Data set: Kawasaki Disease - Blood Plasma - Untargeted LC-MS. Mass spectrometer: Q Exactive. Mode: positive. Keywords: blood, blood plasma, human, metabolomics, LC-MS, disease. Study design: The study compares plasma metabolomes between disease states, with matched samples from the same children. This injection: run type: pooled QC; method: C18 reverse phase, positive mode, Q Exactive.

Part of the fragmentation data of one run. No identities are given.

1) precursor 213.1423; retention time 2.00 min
81.0391[0.047];84.9599[0.064];129.0482[0.217];131.9302[0.130];145.0429[0.423];149.9406[0.121];156.8683[0.047];195.1309[0.316];197.1100[0.150];213.1419[1.000]

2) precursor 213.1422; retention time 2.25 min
84.9598[0.036];129.0480[0.227];131.0271[0.062];131.9301[0.030];145.0428[0.352];149.9408[0.041];179.0999[0.040];195.1318[0.174];197.1108[0.084];213.1420[1.000]

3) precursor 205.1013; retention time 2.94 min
72.9375[0.101];84.9600[0.323];91.1156[0.055];93.9092[0.046];102.9702[0.072];113.9638[1.000];131.9743[0.530];148.8991[0.090];154.9902[0.138];161.7979[0.059];205.1014[0.711]

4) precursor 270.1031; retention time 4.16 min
64.2860[0.033];82.5879[0.044];84.9599[0.066];125.5716[0.035];144.5272[0.038];214.1141[0.105];270.1033[1.000]

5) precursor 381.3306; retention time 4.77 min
68.9128[0.055];70.0126[0.060];129.0478[0.183];145.0429[0.177];334.8987[0.067];381.3297[1.000]

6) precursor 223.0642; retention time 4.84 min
84.9599[1.000];86.0289[0.178];102.9707[0.219];121.0203[0.190];176.9822[0.266];212.9163[0.268];223.0638[0.770]

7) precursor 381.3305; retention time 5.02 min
118.9226[0.054];129.0480[0.132];145.0430[0.184];168.8853[0.060];227.0782[0.066];233.8349[0.057];248.2318[0.056];351.2184[0.061];351.6744[0.065];363.3179[0.107];381.3297[1.000]

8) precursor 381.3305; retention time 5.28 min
86.1208[0.035];129.0478[0.139];145.0432[0.157];212.9176[0.045];222.0706[0.050];275.2633[0.046];300.7403[0.047];363.3195[0.053];381.3297[1.000]

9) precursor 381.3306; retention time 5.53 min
100.8808[0.028];129.0482[0.161];145.0428[0.187];152.9608[0.040];363.3201[0.046];365.2961[0.057];381.3299[1.000]

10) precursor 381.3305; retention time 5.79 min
79.9150[0.017];113.9982[0.019];129.0480[0.172];145.0432[0.219];181.9870[0.019];347.2871[0.044];363.3201[0.079];365.2958[0.022];381.3300[1.000]

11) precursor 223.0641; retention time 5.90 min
50.9087[0.123];84.9599[0.490];158.9717[0.150];223.0633[1.000]

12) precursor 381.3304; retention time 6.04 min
95.0160[0.014];129.0479[0.199];131.0270[0.040];145.0429[0.214];147.0217[0.023];176.1361[0.011];214.9488[0.012];240.2323[0.010];347.2885[0.020];363.3172[0.062];365.2974[0.032];381.3299[1.000]

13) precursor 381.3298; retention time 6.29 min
129.0481[0.169];131.0273[0.033];145.0428[0.155];187.9471[0.018];312.9197[0.018];363.3200[0.059];365.2992[0.054];381.3302[1.000]
